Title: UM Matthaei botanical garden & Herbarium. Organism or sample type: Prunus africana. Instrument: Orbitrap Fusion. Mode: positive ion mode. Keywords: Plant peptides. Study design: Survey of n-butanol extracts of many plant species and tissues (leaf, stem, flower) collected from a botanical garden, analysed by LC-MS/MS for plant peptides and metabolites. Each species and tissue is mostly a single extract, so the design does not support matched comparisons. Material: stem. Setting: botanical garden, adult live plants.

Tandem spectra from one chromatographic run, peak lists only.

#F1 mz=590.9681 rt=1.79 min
```text
	mz 52.9429 intensity 1
	mz 65.9719 intensity 1
	mz 219.0825 intensity 12
	mz 235.0562 intensity 100
	mz 251.0297 intensity 14
	mz 255.9904 intensity 1
	mz 260.9012 intensity 1
	mz 303.0437 intensity 5
	mz 318.7962 intensity 2
	mz 319.0182 intensity 2
	mz 371.0326 intensity 7
	mz 387.0053 intensity 2
	mz 555.4049 intensity 1
	mz 579.7817 intensity 2
	mz 585.8677 intensity 2
```

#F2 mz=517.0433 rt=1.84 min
```text
	mz 115.8509 intensity 4
	mz 128.9476 intensity 3
	mz 177.0246 intensity 8
	mz 192.9984 intensity 100
	mz 208.9535 intensity 7
	mz 208.9722 intensity 49
	mz 247.7958 intensity 4
	mz 277.8596 intensity 4
	mz 347.0338 intensity 32
	mz 363.0092 intensity 9
```

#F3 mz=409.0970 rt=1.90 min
```text
	mz 99.9181 intensity 2
	mz 111.0441 intensity 2
	mz 124.9152 intensity 2
	mz 141.0853 intensity 2
	mz 172.0040 intensity 2
	mz 196.9911 intensity 3
	mz 205.0677 intensity 15
	mz 227.0512 intensity 2
	mz 245.0145 intensity 3
	mz 263.0231 intensity 5
	mz 269.0135 intensity 3
	mz 287.0246 intensity 5
	mz 384.6960 intensity 2
	mz 389.1190 intensity 3
	mz 391.0836 intensity 12
	mz 400.7750 intensity 2
	mz 409.0924 intensity 100
```

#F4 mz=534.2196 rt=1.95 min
```text
	mz 56.9973 intensity 4
	mz 58.0457 intensity 4
	mz 70.0658 intensity 33
	mz 112.0871 intensity 28
	mz 163.0403 intensity 8
	mz 169.0251 intensity 6
	mz 175.1187 intensity 64
	mz 250.1191 intensity 9
	mz 318.8672 intensity 6
	mz 402.1646 intensity 100
	mz 402.2159 intensity 6
```

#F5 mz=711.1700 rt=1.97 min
```text
	mz 91.0454 intensity 7
	mz 159.9781 intensity 8
	mz 207.0466 intensity 9
	mz 225.1006 intensity 8
	mz 259.0588 intensity 100
	mz 301.0717 intensity 9
	mz 337.6506 intensity 19
	mz 337.6868 intensity 11
	mz 340.0662 intensity 9
	mz 379.0803 intensity 28
	mz 393.0956 intensity 13
	mz 407.0753 intensity 60
	mz 421.0898 intensity 59
	mz 541.1145 intensity 16
	mz 559.1240 intensity 15
	mz 711.1702 intensity 22
```

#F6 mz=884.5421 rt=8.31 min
```text
	mz 473.1953 intensity 3
	mz 474.2029 intensity 3
	mz 506.2287 intensity 3
	mz 517.2200 intensity 3
	mz 533.2188 intensity 14
	mz 534.2230 intensity 6
	mz 545.2173 intensity 24
	mz 546.2255 intensity 2
	mz 547.2343 intensity 15
	mz 548.2355 intensity 9
	mz 562.2549 intensity 6
	mz 574.2223 intensity 3
	mz 605.2383 intensity 30
	mz 606.2452 intensity 26
	mz 607.2537 intensity 16
	mz 608.2564 intensity 14
	mz 852.5153 intensity 5
	mz 884.5406 intensity 100
```

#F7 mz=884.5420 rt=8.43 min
```text
	mz 474.2044 intensity 2
	mz 517.2217 intensity 2
	mz 530.2299 intensity 2
	mz 533.2172 intensity 16
	mz 534.2260 intensity 8
	mz 545.2177 intensity 26
	mz 546.2194 intensity 2
	mz 547.2336 intensity 17
	mz 548.2358 intensity 12
	mz 562.2580 intensity 6
	mz 574.2191 intensity 4
	mz 605.2382 intensity 29
	mz 606.2446 intensity 27
	mz 607.2533 intensity 18
	mz 608.2570 intensity 16
	mz 852.5182 intensity 6
	mz 856.5444 intensity 3
	mz 884.5414 intensity 100
```

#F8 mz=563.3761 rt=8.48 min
```text
	mz 58.0033 intensity 2
	mz 59.0498 intensity 2
	mz 85.0601 intensity 2
	mz 100.9198 intensity 3
	mz 134.0064 intensity 3
	mz 177.0880 intensity 99
	mz 193.1185 intensity 13
	mz 207.0985 intensity 100
	mz 223.1299 intensity 53
	mz 253.1401 intensity 73
	mz 253.1651 intensity 4
	mz 283.1508 intensity 18
	mz 299.1841 intensity 3
	mz 329.1938 intensity 11
	mz 330.1314 intensity 3
	mz 347.1110 intensity 3
	mz 358.6659 intensity 3
	mz 369.2257 intensity 5
```

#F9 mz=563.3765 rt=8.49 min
```text
	mz 104.8553 intensity 6
	mz 177.0881 intensity 96
	mz 193.1190 intensity 11
	mz 207.0984 intensity 100
	mz 223.1298 intensity 57
	mz 253.1403 intensity 63
	mz 283.1513 intensity 19
	mz 329.1930 intensity 11
	mz 363.8172 intensity 8
	mz 471.1462 intensity 8
```
